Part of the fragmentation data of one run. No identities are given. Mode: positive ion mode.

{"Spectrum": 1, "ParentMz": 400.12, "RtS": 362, "mz": [383.0479,382.1105,381.2153,365.1149,364.1673,356.2589,355.2358,354.1311,340.1740,339.1049], "intensity": [33,100,5,10,13,10,5,9,6,5]}

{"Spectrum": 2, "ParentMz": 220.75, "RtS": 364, "mz": [203.9792,203.0014,201.9257,193.0381,192.0326,179.0992,178.1677,177.1219,176.1202,175.0736], "intensity": [9,100,83,19,13,19,26,13,14,25]}

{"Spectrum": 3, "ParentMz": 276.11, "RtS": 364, "mz": [259.0282,258.0514,257.0710,248.0826,234.1585,232.1869,230.1148,217.9692,217.0354,216.1382], "intensity": [27,100,9,11,8,11,20,8,5,12]}

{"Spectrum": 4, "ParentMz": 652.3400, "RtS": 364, "mz": [642.9650,635.1862,634.0995,616.7327,615.9913,608.2640,607.2148,598.4688,590.1713,342.1535], "intensity": [9,26,100,6,19,16,7,6,8,7]}

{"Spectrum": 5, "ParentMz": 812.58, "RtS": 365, "mz": [795.8107,795.1199,793.9937,793.2524,786.1879,775.9969,768.4266,750.3170,732.0688,591.2430], "intensity": [9,29,100,8,9,16,11,12,8,10]}

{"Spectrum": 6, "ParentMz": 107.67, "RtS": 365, "mz": [86.8994,86.0651,80.0127,79.0833], "intensity": [36,100,37,6]}

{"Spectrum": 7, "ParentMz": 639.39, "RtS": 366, "mz": [629.8087,622.0754,621.1036,607.8720,602.9075,595.4220,593.9772,593.0968,573.0659,411.2234], "intensity": [12,56,100,5,16,7,6,7,5,6]}

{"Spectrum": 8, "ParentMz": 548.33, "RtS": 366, "mz": [531.0004,530.1783,529.5790,513.0151,512.0861,505.1552,504.2033,502.1631,495.0479,486.3024], "intensity": [54,100,9,38,22,7,17,8,9,9]}

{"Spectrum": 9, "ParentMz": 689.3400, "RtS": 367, "mz": [680.4316,672.2253,671.1927,670.4507,667.1044,652.9653,645.1034,628.9540,609.1804,569.6232], "intensity": [10,23,100,8,11,27,17,8,10,12]}

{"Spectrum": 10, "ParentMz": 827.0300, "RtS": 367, "mz": [809.1293,808.1929,791.0231,790.2513,783.5048,782.0936,765.0549,737.9183,698.9738,494.4961], "intensity": [100,91,36,53,19,21,18,24,21,17]}

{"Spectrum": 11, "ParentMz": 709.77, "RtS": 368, "mz": [693.7254,693.0257,692.1361,691.1190,681.0857,674.2760,673.0425,665.1818,663.0389,647.2999], "intensity": [10,13,91,100,9,23,11,12,13,9]}

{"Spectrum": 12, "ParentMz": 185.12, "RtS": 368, "mz": [168.0499,167.0210,153.0650,148.9103,142.9266,140.0697,139.0402,124.9307,111.0167,85.0178], "intensity": [19,100,9,17,14,17,9,10,8,6]}

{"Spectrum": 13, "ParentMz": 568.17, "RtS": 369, "mz": [558.3412,557.2209,551.0050,550.0925,549.3204,532.9022,532.1086,524.1461,506.0290,505.1147], "intensity": [8,8,35,100,39,21,14,16,8,9]}

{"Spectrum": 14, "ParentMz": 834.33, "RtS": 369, "mz": [817.0602,816.0551,799.2454,798.1580,780.7847,753.7065,706.6375,684.8889,444.2361,303.7892], "intensity": [12,100,12,18,7,11,10,8,7,9]}

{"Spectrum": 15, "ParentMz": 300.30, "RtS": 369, "mz": [282.9059,282.0527,265.0745,263.9865,257.2686,256.0578,255.1702,254.0900,240.2487,186.1358], "intensity": [51,100,7,10,6,9,7,9,9,5]}

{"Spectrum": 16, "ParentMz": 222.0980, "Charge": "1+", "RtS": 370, "mz": [204.0246,179.9627,161.9430,158.0709,147.9780,146.9390,129.9720,116.0178,87.9544,69.9236], "intensity": [29,8,4,3,100,4,15,3,29,2]}

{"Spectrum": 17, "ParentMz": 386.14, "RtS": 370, "mz": [376.7995,369.0102,368.0991,351.1234,350.1483,342.1011,341.1414,340.2508,324.0427,322.0586], "intensity": [8,30,100,12,16,10,8,10,4,5]}

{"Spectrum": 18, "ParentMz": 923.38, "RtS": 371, "mz": [905.2836,904.4954,887.0729,742.5654,739.2775,729.2521,672.0623,606.3758,459.3243,407.2037], "intensity": [74,38,100,27,34,27,21,33,23,30]}

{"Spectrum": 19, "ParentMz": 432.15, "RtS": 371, "mz": [423.3268,415.0627,414.1267,413.2082,396.9703,396.0724,388.2397,387.1618,386.0269,369.0494], "intensity": [7,57,100,20,27,15,14,10,14,6]}

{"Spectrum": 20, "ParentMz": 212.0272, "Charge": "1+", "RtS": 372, "mz": [195.0039,194.0555,192.9642,189.9907,184.0529,167.9925,165.9982,152.1479,149.9780,99.9334], "intensity": [17,100,20,17,18,13,23,15,13,13]}

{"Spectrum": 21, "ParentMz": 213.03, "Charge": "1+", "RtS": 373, "mz": [204.2329,196.1118,195.0014,194.0633,185.1078,176.9684,170.0421,153.0329,151.9471,149.8738], "intensity": [13,15,100,46,10,12,16,10,12,10]}

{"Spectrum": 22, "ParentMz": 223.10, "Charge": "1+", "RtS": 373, "mz": [205.0488,204.0012,179.9615,162.0134,148.9941,148.0655,146.9237,129.9651,115.9897,88.0047], "intensity": [8,28,7,4,15,100,3,15,3,30]}

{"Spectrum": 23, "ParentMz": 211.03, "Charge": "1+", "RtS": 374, "mz": [211.0299,194.1821,193.0217,192.0858,183.1792,169.1226,165.0162,154.1217,150.0295,148.9818], "intensity": [37,31,100,63,16,15,15,13,21,22]}

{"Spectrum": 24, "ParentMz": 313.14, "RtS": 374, "mz": [313.1410,296.0320,295.1450,285.1615,277.0134,269.2360,267.1377,253.1008,252.1734,249.2341], "intensity": [11,31,100,8,14,11,17,6,5,5]}

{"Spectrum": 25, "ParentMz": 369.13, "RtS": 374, "mz": [352.0859,351.0568,350.1496,333.0005,325.0417,324.0962,323.1467,308.1543,307.1503,289.1401], "intensity": [21,100,33,13,7,8,9,4,5,3]}

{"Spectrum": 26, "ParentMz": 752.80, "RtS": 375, "mz": [735.1785,734.1058,730.3465,716.8428,716.1060,709.0411,708.1233,691.2596,586.2952,478.3684], "intensity": [100,96,22,15,10,13,19,11,10,10]}

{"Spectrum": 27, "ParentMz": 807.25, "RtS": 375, "mz": [797.7065,788.9167,762.4305,753.4866,752.4471,674.2173,648.2918,624.2836,338.1055,291.2307], "intensity": [21,100,21,12,14,14,15,13,11,14]}

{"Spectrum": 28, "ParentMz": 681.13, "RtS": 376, "mz": [671.6274,663.1307,662.1591,647.9864,645.0117,644.3445,637.1198,619.0146,618.1205,599.1102], "intensity": [29,100,77,15,22,19,18,21,16,13]}

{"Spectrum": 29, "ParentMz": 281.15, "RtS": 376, "mz": [264.0906,263.1298,262.1103,245.0635,237.1267,235.1525,222.0979,221.1230,165.0274,146.9588], "intensity": [19,100,6,8,10,11,7,6,9,51]}

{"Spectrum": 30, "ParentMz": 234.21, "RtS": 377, "mz": [217.0032,216.0550,192.1191,188.0374,174.1395,156.0343,130.0472], "intensity": [5,22,5,3,100,9,2]}

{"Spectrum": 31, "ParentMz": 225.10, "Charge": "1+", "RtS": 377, "mz": [207.0342,206.0184,181.9912,164.1062,150.9724,149.9405,149.0340,147.9450,129.9855,87.8641], "intensity": [65,61,15,14,27,100,43,67,15,47]}

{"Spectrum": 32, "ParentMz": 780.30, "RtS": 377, "mz": [762.7175,762.1154,749.2892,744.2230,736.2383,731.2510,727.0805,718.0349,493.7973,253.9874], "intensity": [13,100,12,25,13,12,13,26,16,18]}

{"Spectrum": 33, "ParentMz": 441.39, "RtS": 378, "mz": [424.1299,423.1435,406.0220,405.0681,397.1387,396.1393,395.0647,381.0564,379.1460,377.1024], "intensity": [31,100,7,23,10,5,7,4,6,5]}

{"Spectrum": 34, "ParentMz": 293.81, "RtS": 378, "mz": [277.1226,276.0218,275.0500,263.0766,258.1651,250.1019,249.1221,248.0133,247.1664,234.1842], "intensity": [13,100,88,8,11,10,14,22,18,9]}

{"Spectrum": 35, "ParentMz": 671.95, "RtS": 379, "mz": [655.1888,654.1337,653.1078,649.5992,636.6132,636.0028,628.1502,627.2133,610.2747,591.2068], "intensity": [16,100,64,11,10,12,11,13,10,10]}

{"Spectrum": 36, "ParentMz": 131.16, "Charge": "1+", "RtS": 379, "mz": [113.9620,112.9232,87.9837,86.9908,85.8810,84.9025,74.9722,73.9202,57.9509,56.9053], "intensity": [40,19,6,6,5,27,100,89,16,15]}

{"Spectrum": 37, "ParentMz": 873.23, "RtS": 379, "mz": [855.0743,854.4124,836.9137,829.3880,828.4399,793.1367,714.0393,675.0588,665.1072,618.2588], "intensity": [100,27,50,45,20,19,17,16,20,18]}

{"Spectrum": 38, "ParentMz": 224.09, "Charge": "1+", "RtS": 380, "mz": [205.9544,205.0765,182.0019,149.9859,148.9956,147.9532,131.9057,129.9321,88.8772,87.9324], "intensity": [63,32,11,100,51,96,10,14,12,42]}

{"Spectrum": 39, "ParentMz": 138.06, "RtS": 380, "mz": [120.9046,119.9201,110.9743,109.9166,108.9776,96.9380,94.9717,82.0017,71.9883,68.9534], "intensity": [100,90,82,83,5,37,14,24,14,8]}

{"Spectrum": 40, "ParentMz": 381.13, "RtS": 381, "mz": [371.9733,364.0988,363.0647,345.2203,337.1566,336.0586,335.1335,321.0783,320.1442,317.0953], "intensity": [5,18,100,16,15,5,15,4,4,5]}

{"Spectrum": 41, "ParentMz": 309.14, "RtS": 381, "mz": [309.1384,292.1035,291.0507,290.0887,273.0744,265.1089,264.2546,263.1244,249.0377,247.0949], "intensity": [11,20,100,23,14,9,7,9,4,8]}

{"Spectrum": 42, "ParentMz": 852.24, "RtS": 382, "mz": [843.1578,842.2906,834.2431,808.3738,744.7314,703.9139,558.0219,544.5919,508.0753,426.2411], "intensity": [13,17,100,17,18,20,17,15,13,16]}

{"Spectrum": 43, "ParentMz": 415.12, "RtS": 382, "mz": [405.6734,397.9684,397.1008,396.1925,379.0867,371.1601,370.1838,369.0015,355.0594,351.9790], "intensity": [10,29,100,17,13,13,5,13,5,5]}

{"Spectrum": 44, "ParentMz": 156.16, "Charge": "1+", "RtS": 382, "mz": [138.9400,137.9343,129.0646,127.9135,113.9257,111.0044,109.9580,97.0236,73.9419,72.8867], "intensity": [9,58,8,14,45,5,12,5,62,100]}

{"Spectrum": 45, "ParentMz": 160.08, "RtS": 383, "mz": [144.9016,143.0656,142.0224,131.9073,127.9876,118.0001,117.0546,115.8780,98.0924,86.9585], "intensity": [4,3,100,4,6,2,4,10,10,4]}

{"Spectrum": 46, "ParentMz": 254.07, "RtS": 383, "mz": [244.9956,237.1231,236.0567,235.1671,207.9612,179.9285,161.8897,147.9641,101.9163,83.9249], "intensity": [8,12,65,24,11,49,8,8,100,11]}

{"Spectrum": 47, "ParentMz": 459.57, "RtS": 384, "mz": [442.9423,442.1396,441.4523,440.9303,424.0078,423.0007,416.1748,415.2041,414.1810,413.0381], "intensity": [11,68,9,100,22,19,13,13,11,10]}

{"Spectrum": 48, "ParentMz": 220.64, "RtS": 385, "mz": [204.1663,203.0839,202.0421,193.0072,191.9662,179.1022,177.9585,177.0736,175.9483,163.1738], "intensity": [15,100,94,15,17,14,17,29,14,14]}

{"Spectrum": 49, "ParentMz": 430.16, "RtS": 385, "mz": [413.0886,412.1698,411.1889,395.0915,394.0444,386.0476,385.1525,384.0366,367.1412,315.1030], "intensity": [24,100,3,7,4,3,64,4,6,14]}

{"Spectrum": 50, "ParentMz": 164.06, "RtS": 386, "mz": [146.8976,145.9599,135.9956,121.8859,113.0002,107.9213,101.0757,90.0020,86.9162,82.9886], "intensity": [51,7,9,100,19,9,6,19,25,17]}

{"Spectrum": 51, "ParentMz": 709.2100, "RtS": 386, "mz": [699.8949,692.0075,691.0654,690.2286,673.0203,665.3044,662.6962,656.0427,649.1154,464.1928], "intensity": [9,15,100,7,15,23,9,5,7,5]}

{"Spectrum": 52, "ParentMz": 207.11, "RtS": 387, "mz": [192.1241,189.0436,179.0885,177.1011,164.9574,163.0800,160.9856,151.1060,147.1761,137.0938], "intensity": [29,100,6,4,3,4,5,7,3,2]}

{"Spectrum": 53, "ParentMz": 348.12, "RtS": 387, "mz": [348.1156,331.0114,330.0969,329.1717,313.0446,312.1231,304.1145,302.9969,302.0685,288.1791], "intensity": [11,46,100,14,22,12,37,12,13,10]}

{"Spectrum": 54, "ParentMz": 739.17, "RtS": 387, "mz": [722.0233,720.9326,720.1635,715.8720,702.3653,695.1690,694.4211,684.3628,676.9987,582.5486], "intensity": [23,100,13,9,13,13,9,8,10,8]}

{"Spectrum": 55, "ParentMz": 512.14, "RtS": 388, "mz": [503.4377,494.9665,494.0666,493.1946,477.0310,476.1177,468.2250,467.1720,466.0482,450.2450], "intensity": [4,17,100,14,17,15,12,5,12,7]}

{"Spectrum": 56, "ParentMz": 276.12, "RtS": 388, "mz": [259.0407,258.0878,248.1382,240.2528,234.1376,232.1864,230.1122,216.0590,214.0929,204.0722], "intensity": [28,100,8,6,7,23,15,8,9,7]}

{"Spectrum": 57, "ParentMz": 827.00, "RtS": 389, "mz": [814.3697,809.5144,808.9209,808.1780,783.1678,782.3845,781.3380,638.2012,568.2659,363.1928], "intensity": [43,40,82,100,39,18,19,29,28,20]}

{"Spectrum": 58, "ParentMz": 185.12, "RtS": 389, "mz": [176.1103,168.0182,166.9681,156.9567,148.9793,143.0352,141.0557,138.9556,125.0911,84.9431], "intensity": [5,11,100,10,10,4,6,19,9,4]}

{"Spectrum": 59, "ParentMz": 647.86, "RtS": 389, "mz": [638.4992,631.1188,630.1597,629.3173,628.8157,612.0724,604.2274,603.2098,601.8980,576.2785], "intensity": [17,15,58,100,12,25,11,26,10,10]}

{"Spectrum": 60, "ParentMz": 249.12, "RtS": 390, "mz": [232.0646,231.0011,230.1043,206.1022,205.2358,203.0799], "intensity": [4,100,3,2,2,3]}

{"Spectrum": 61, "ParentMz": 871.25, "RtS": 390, "mz": [853.2314,852.4193,843.5547,839.7530,835.9985,835.2313,831.2404,826.9043,809.9326,656.2205], "intensity": [100,57,36,13,47,28,17,19,14,11]}

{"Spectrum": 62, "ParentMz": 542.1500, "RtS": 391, "mz": [525.1365,524.1107,523.2325,507.0871,506.3895,505.7959,498.1484,497.1094,496.1021,488.2377], "intensity": [30,100,20,16,10,14,16,8,9,8]}

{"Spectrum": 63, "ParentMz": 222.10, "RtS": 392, "mz": [222.1016,204.0460,179.9435,161.9547,148.0008,146.8498,129.9756,116.0267,102.0094,87.9417], "intensity": [14,31,8,4,100,4,14,7,4,27]}

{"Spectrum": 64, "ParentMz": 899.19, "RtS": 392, "mz": [881.3940,880.8463,880.0325,863.1649,834.9783,810.3045,748.3768,683.9789,647.0861,545.1846], "intensity": [71,73,89,100,49,34,52,35,44,34]}

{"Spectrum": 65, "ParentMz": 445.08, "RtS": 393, "mz": [428.0547,427.0536,426.1725,409.0661,408.1678,401.1979,400.1182,399.1254,383.0918,381.1362], "intensity": [24,100,39,21,8,9,12,9,5,5]}

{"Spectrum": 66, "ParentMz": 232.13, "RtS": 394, "mz": [232.1339,215.0306,214.0366,200.9868,172.0681], "intensity": [25,3,12,100,2]}

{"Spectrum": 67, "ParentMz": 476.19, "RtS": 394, "mz": [466.8737,459.0129,458.0808,457.0824,440.9561,440.1555,432.1555,430.1418,414.2406,329.1005], "intensity": [15,56,100,24,32,10,18,14,11,40]}

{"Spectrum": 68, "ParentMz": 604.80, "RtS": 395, "mz": [595.3203,587.9713,587.0543,586.1539,569.2758,568.5438,561.2499,560.2027,559.2623,543.1674], "intensity": [8,10,81,100,18,12,20,13,13,10]}

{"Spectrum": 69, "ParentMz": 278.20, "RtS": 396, "mz": [261.0090,260.2101,236.0926,234.1168,233.1263,232.1014,218.0498,174.0518,156.1609,103.0012], "intensity": [5,28,30,5,3,4,2,100,9,3]}

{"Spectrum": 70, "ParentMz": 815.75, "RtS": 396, "mz": [801.2910,798.1118,797.3400,779.4539,778.8509,770.0851,753.1130,744.2524,721.8945,700.2747], "intensity": [19,26,100,30,21,11,17,12,14,17]}

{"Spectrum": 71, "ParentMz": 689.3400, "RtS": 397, "mz": [672.0005,671.1167,653.9944,653.1498,646.3418,645.2656,643.0537,627.1183,513.1332,433.8142], "intensity": [28,100,19,29,11,29,26,12,9,13]}

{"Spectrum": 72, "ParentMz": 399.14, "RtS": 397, "mz": [382.1136,381.1436,362.9647,355.1570,353.0445,337.0956,247.1398,246.0833,244.1472,215.0719], "intensity": [17,72,13,6,11,4,27,100,4,48]}

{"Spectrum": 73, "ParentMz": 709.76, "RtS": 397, "mz": [692.1860,691.2862,690.7564,677.0706,674.2720,672.8010,665.9720,665.2107,648.0695,647.0712], "intensity": [57,100,16,8,9,13,9,17,8,8]}

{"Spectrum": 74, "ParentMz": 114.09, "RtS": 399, "mz": [96.9157,95.9324,85.9987,84.0315,78.8955,71.9472,70.9255], "intensity": [30,100,4,5,83,9,7]}

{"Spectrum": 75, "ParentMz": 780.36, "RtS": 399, "mz": [763.1250,762.0439,757.7449,744.1772,742.9334,736.4087,697.8409,675.5455,608.1149,526.9004], "intensity": [11,100,9,12,9,10,11,10,7,8]}

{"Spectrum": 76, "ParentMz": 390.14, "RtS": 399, "mz": [380.7701,372.8806,372.0610,368.8534,368.0691,362.0817,355.0037,354.1054,346.1609,344.2398], "intensity": [7,41,100,8,26,7,22,17,15,16]}

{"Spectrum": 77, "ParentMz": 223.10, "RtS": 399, "mz": [205.0433,203.9733,180.0554,177.0679,163.0054,148.9344,147.9629,129.8994,115.9605,87.9170], "intensity": [53,34,9,14,11,35,100,14,12,27]}

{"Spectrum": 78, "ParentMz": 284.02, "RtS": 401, "mz": [266.9451,266.0620,265.2175,247.9702,240.1376,239.0741,238.0907,224.0846,157.0610,86.9334], "intensity": [12,100,45,10,11,10,15,11,83,15]}

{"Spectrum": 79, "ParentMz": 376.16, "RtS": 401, "mz": [367.0829,359.0518,358.1223,357.0745,340.8806,340.0747,333.1639,332.1245,331.1147,330.1278], "intensity": [6,50,100,12,15,13,6,14,7,10]}

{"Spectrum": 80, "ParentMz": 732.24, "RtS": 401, "mz": [722.5153,714.9886,714.0307,713.2597,710.6408,696.1443,688.3386,687.2688,632.0886,593.8713], "intensity": [11,45,100,33,11,21,19,12,15,17]}

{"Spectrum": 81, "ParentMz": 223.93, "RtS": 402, "mz": [206.0095,205.0420,179.0520,165.0881,164.0957,163.1297,149.9498,148.9987,147.9787,87.9741], "intensity": [94,100,22,15,18,17,46,61,70,26]}

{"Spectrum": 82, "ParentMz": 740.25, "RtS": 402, "mz": [730.5376,729.6144,723.0103,722.1307,705.1285,703.9865,696.4034,695.1483,678.4100,657.9989], "intensity": [19,13,33,100,21,37,14,13,15,10]}

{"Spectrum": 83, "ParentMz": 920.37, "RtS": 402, "mz": [911.1936,902.1860,901.3793,899.5310,883.8256,874.3480,771.0144,740.1946,699.0982,500.0132], "intensity": [29,73,100,27,34,28,28,19,22,20]}

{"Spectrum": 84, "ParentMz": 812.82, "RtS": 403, "mz": [804.3076,795.3121,794.0501,793.4898,776.9922,758.7521,750.2528,741.0532,427.2395,397.4793], "intensity": [10,44,100,11,33,11,11,11,11,10]}

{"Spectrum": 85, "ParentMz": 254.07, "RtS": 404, "mz": [236.0604,235.0176,179.9209,170.0340,162.0333,148.0686,129.9690,116.0683,101.9658,87.9883], "intensity": [32,10,57,14,30,35,19,8,22,100]}

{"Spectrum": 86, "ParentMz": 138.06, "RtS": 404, "mz": [121.0057,119.9782,110.9323,110.0086,108.9414,97.0490,96.0361,81.9445,72.0356,55.9174], "intensity": [25,100,71,95,29,46,98,30,27,20]}

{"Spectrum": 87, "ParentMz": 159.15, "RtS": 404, "mz": [141.8199,140.9631,131.0733,116.9496,113.9363,112.9441,96.9639,71.9186], "intensity": [8,40,3,5,100,6,10,3]}

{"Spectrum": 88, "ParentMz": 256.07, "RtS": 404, "mz": [238.0944,237.0463,181.9277,179.9637,163.9817,149.9600,147.9892,130.0333,101.9773,87.9445], "intensity": [53,19,100,14,12,79,19,13,13,64]}

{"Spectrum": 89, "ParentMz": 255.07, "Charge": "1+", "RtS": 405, "mz": [237.0759,236.0550,221.9760,179.9364,170.0516,161.9580,147.9377,129.9845,101.9352,87.9051], "intensity": [9,14,10,53,14,30,35,24,18,100]}

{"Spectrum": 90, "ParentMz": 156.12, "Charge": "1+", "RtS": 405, "mz": [139.0562,138.0289,128.0166,113.8802,109.9382,98.0618,96.8981,95.9448,85.9798,73.9520], "intensity": [13,100,19,73,31,6,9,12,9,29]}

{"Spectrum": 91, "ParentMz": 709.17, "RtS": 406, "mz": [691.9776,691.1164,690.2501,674.1158,673.2244,665.3448,664.4989,655.0188,649.0352,629.1182], "intensity": [26,100,17,13,9,10,10,9,13,7]}

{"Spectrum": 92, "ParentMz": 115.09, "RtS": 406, "mz": [97.8976,96.9492,85.9325,85.0757,79.9145,73.8974,72.9888,71.8979,69.9793,68.9116], "intensity": [38,100,2,3,59,5,3,4,13,12]}

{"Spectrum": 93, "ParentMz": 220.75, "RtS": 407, "mz": [204.1089,203.0408,202.0069,192.1109,179.0756,178.0575,176.1266,174.9561], "intensity": [3,100,13,2,3,3,3,2]}

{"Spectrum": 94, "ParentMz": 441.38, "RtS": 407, "mz": [424.0201,423.0491,406.0091,405.0281,398.4076,397.1833,396.2383,395.0153,381.1694,380.0799], "intensity": [48,100,6,18,6,10,5,13,4,6]}

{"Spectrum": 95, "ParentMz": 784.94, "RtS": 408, "mz": [767.1422,766.1039,747.8272,744.6330,741.0141,740.1645,731.8458,723.9587,703.0440,634.7642], "intensity": [100,92,16,12,19,21,13,12,12,13]}

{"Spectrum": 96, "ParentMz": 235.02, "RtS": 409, "mz": [217.0519,216.1527,205.1455,193.0572,191.0114,189.0636,179.0427,175.0850,173.9699,149.0651], "intensity": [100,24,19,16,21,15,42,13,27,19]}

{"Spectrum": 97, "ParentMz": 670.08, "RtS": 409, "mz": [660.2560,653.1561,652.0726,651.0963,635.1113,634.1404,626.3398,625.0487,624.2792,391.3381], "intensity": [9,14,100,37,8,22,22,10,9,9]}

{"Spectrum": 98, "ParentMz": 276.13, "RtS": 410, "mz": [267.0997,258.9294,258.0630,257.2680,248.0939,244.1447,240.1839,232.0690,230.0988,216.0533], "intensity": [9,29,100,8,20,10,16,22,27,16]}

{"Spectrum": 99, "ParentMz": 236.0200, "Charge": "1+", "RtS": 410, "mz": [219.0115,218.0803,217.0799,214.0703,194.1104,192.0919,191.0252,190.1719,179.0056,176.0400], "intensity": [12,100,34,12,10,18,10,16,24,12]}

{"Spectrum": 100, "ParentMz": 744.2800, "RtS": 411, "mz": [726.8033,725.9434,712.6874,709.1348,708.0284,700.1860,691.0598,682.8974,567.2451,512.6630], "intensity": [30,100,11,34,12,25,10,10,13,10]}

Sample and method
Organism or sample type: Spheciospongia vesparium
Mass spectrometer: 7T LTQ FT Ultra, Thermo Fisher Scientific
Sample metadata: material: seawater dissolved organic matter extract; treatment: exhalent seawater; setting: near-shore hard bottom reef; method: reverse phase LC, positive ESI, FT-ICR
Data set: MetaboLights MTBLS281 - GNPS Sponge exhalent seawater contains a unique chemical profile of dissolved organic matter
